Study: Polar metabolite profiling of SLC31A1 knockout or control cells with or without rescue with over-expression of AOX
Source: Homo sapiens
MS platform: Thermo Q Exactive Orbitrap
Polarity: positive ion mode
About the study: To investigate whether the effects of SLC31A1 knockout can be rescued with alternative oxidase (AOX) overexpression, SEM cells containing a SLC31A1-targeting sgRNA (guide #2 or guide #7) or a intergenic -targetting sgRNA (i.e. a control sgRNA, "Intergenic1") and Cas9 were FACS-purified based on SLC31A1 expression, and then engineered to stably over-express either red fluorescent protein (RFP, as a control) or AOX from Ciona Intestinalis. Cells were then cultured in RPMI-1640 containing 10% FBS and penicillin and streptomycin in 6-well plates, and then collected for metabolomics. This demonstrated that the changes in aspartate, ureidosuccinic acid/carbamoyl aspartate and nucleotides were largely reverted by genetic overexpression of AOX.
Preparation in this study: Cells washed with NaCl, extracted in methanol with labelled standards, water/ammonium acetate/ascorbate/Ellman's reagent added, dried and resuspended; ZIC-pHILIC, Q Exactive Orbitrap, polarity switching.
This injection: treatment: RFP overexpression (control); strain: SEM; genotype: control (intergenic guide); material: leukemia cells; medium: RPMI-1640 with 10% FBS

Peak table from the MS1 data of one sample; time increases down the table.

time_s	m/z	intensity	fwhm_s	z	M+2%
1123	128.915	6.1e4	28	-	-
1123	239.149	4.9e4	108	-	-
1123	842.705	3.8e4	42	-	-
1123	155.107	3.2e4	82	-	-
1123	823.735	2.8e4	14	-	-
1123	132.102	2.8e4	70	-	-
1124	610.860	3.0e4	42	-	-
1124	801.753	2.9e4	25	-	-
1124	835.760	2.8e4	28	-	-
1124	234.905	2.6e4	23	-	-
1124	126.128	2.6e4	82	-	-
1126	809.741	2.9e4	12	-	-
1126	230.140	2.7e4	82	-	-
1126	122.006	2.6e4	42	-	-
1127	191.164	3.1e4	84	-	-
1127	885.735	2.5e4	11	-	-
1127	147.055	2.5e4	72	-	-
1127	184.961	2.4e4	25	-	-
1129	776.760	3.4e4	31	-	-
1129	146.980	3.0e4	86	-	-
1130	150.027	4.4e4	96	-	-
1130	694.841	2.9e4	45	-	-
1130	742.756	2.8e4	25	-	-
1130	168.123	2.8e4	75	-	-
1130	205.086	2.7e4	81	-	-
1132	123.055	2.0e5	79	-	-
1132	175.090	4.5e4	105	-	-
1132	785.779	3.1e4	22	-	-
1132	136.076	2.7e4	89	-	-
1132	827.773	2.6e4	23	-	-
1132	860.742	2.5e4	31	-	-
1132	846.745	2.5e4	29	-	-
1132	709.785	2.5e4	29	-	-
1132	888.738	2.5e4	17	-	-
1134	654.826	8.1e4	36	-	-
1134	738.809	4.6e4	34	-	-
1134	160.016	4.2e4	45	-	-
1134	984.746	4.1e4	36	-	-
1134	804.755	3.7e4	31	-	-
1134	972.719	2.7e4	14	-	-
1135	698.787	6.7e4	28	-	-
1135	798.744	4.2e4	42	-	-
1135	782.770	3.9e4	29	-	-
1135	420.866	3.9e4	34	-	-
1135	800.806	3.7e4	28	-	-
1135	764.734	2.7e4	25	-	-
1135	150.055	2.5e4	78	-	-
1137	552.811	1.9e5	31	-	-
1137	592.827	8.0e4	33	-	-
1137	354.894	3.6e4	29	-	-
1137	796.770	2.9e4	19	-	-
1137	133.069	2.6e4	79	-	-
1137	165.113	2.4e4	78	-	-
1138	486.838	2.2e5	33	-	-
1138	592.802	7.5e4	31	-	-
1138	822.790	4.2e4	22	-	-
1138	944.724	3.2e4	33	-	-
1138	906.771	2.9e4	30	-	-
1138	968.770	2.5e4	23	-	-
1140	152.047	1.6e5	117	-	-
1140	676.804	7.6e4	28	-	-
1140	636.790	6.9e4	31	-	-
1140	716.825	5.8e4	37	-	-
1140	217.107	3.0e4	66	-	-
1140	149.071	2.8e4	82	-	-
1141	614.806	7.3e4	33	-	-
1143	658.772	7.0e4	33	-	-
1143	378.878	3.8e4	36	-	-
1143	884.788	2.6e4	26	-	-
1144	190.050	7.7e4	109	-	-
1148	172.133	8.4e4	105	-	-
1149	154.044	5.6e4	101	-	-
1149	174.076	4.0e4	95	-	-
1149	192.138	2.5e4	72	-	-
1151	138.091	4.7e4	102	-	-
1152	226.180	1.2e5	114	1	-
1152	193.144	3.7e4	87	-	-
1154	239.128	2.5e4	63	-	-
1157	244.191	7.6e4	98	-	-
1157	358.879	2.5e4	67	-	-
1160	142.086	2.4e4	75	-	-
1168	282.839	5.6e4	33	-	-
1168	434.333	2.7e4	50	-	-
1168	480.818	2.6e4	42	-	-
1168	414.846	2.5e4	58	-	-
1169	163.133	9.1e4	118	-	-
1173	129.139	2.8e5	93	-	-
1173	374.853	3.2e4	50	-	-
1174	284.920	2.8e4	61	-	-
1177	165.087	5.2e4	11	-	-
1177	308.882	3.6e4	45	-	-
1177	194.085	2.8e4	82	-	-
1179	292.908	4.3e4	69	-	-
1179	466.826	2.6e4	36	-	-
1180	240.142	2.7e4	64	-	-
1182	190.108	4.4e4	81	-	-
1184	202.918	4.9e4	36	-	-
1184	240.931	3.0e4	45	-	-
1184	120.024	2.9e4	64	-	-
1185	143.040	2.8e5	64	-	-
